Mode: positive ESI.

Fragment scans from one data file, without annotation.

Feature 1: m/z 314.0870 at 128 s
314.0869; 100%

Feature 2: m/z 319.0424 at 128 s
319.0423; 100%

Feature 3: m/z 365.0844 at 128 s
365.0845; 100%

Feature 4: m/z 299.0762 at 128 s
299.0761; 100%

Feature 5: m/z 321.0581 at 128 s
321.0580; 100%

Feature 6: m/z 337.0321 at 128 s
337.0320; 100%

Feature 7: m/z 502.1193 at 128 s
502.1191; 100%

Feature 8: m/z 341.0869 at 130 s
341.0868; 100%

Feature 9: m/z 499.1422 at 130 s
499.1424; 100%

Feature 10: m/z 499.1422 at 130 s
81.9863; 2%
148.8869; 3%
156.1302; 2%
430.7944; 2%
441.2135; 3%
452.8135; 3%
499.1429; 100%

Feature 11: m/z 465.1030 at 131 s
465.1031; 100%

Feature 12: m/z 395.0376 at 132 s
395.0378; 100%

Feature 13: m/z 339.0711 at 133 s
339.0713; 100%

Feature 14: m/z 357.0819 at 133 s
357.0818; 100%

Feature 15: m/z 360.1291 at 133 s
360.1292; 100%

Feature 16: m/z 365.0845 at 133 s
365.0847; 100%

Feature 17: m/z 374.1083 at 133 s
373.1125; 1%
374.1084; 100%

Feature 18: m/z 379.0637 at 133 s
379.0637; 100%

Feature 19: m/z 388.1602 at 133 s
384.1669; 4%
388.1602; 100%

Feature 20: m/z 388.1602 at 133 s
112.0491; 78%
147.0439; 95%
175.1889; 83%
388.1634; 100%

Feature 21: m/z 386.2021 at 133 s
382.2073; 2%
386.2021; 100%

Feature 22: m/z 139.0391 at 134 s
135.0442; 1%
139.0391; 100%

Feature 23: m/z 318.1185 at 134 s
318.1185; 100%

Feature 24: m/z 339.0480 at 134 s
339.0480; 100%

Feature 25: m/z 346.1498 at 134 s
345.1519; 1%
346.1498; 100%

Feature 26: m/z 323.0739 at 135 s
323.0739; 100%

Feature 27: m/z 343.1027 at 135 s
339.1069; 1%
343.1024; 100%

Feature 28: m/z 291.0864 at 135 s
291.0865; 100%

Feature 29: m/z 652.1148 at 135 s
652.1149; 100%

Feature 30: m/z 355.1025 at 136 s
355.1026; 100%

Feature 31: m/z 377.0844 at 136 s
377.0844; 100%

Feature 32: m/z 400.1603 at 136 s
400.1603; 100%

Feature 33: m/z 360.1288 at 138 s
359.1339; 5%
360.1288; 100%

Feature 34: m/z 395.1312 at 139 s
395.1313; 100%

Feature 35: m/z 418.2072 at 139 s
418.2071; 100%

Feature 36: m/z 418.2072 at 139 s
61.8362; 24%
74.1650; 25%
87.1210; 20%
89.4367; 20%
90.6192; 21%
96.8363; 50%
147.0440; 100%
175.1386; 21%
182.3605; 23%

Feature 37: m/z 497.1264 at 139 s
497.1266; 100%

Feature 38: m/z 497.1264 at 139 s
57.9245; 3%
83.8850; 3%
86.9733; 4%
278.2547; 3%
365.0839; 6%
385.7861; 3%
407.0943; 5%
467.1192; 7%
497.1268; 100%

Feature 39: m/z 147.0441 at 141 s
145.0495; 7%
147.0441; 100%

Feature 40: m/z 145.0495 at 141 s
145.0496; 100%

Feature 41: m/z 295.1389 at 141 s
295.1391; 100%

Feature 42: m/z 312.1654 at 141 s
312.1656; 100%

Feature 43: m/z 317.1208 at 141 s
317.1209; 100%

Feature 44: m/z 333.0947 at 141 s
333.0948; 100%

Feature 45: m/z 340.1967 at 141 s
340.1968; 100%

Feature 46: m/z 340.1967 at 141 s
51.5553; 35%
67.1127; 25%
72.9843; 78%
74.8077; 28%
96.8347; 100%
107.8759; 27%
123.3859; 28%
128.4625; 26%
230.6124; 28%
275.4491; 26%
283.5348; 29%
340.1971; 51%

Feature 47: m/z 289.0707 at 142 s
289.0705; 100%

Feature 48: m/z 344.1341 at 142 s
344.1339; 100%

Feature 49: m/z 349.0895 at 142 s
349.0892; 100%

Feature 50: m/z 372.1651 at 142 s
370.1707; 3%
372.1651; 100%

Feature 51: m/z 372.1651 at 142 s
50.4360; 21%
56.3231; 23%
72.6143; 71%
75.4552; 22%
96.8346; 100%
145.0867; 51%
202.3613; 21%
232.2420; 21%
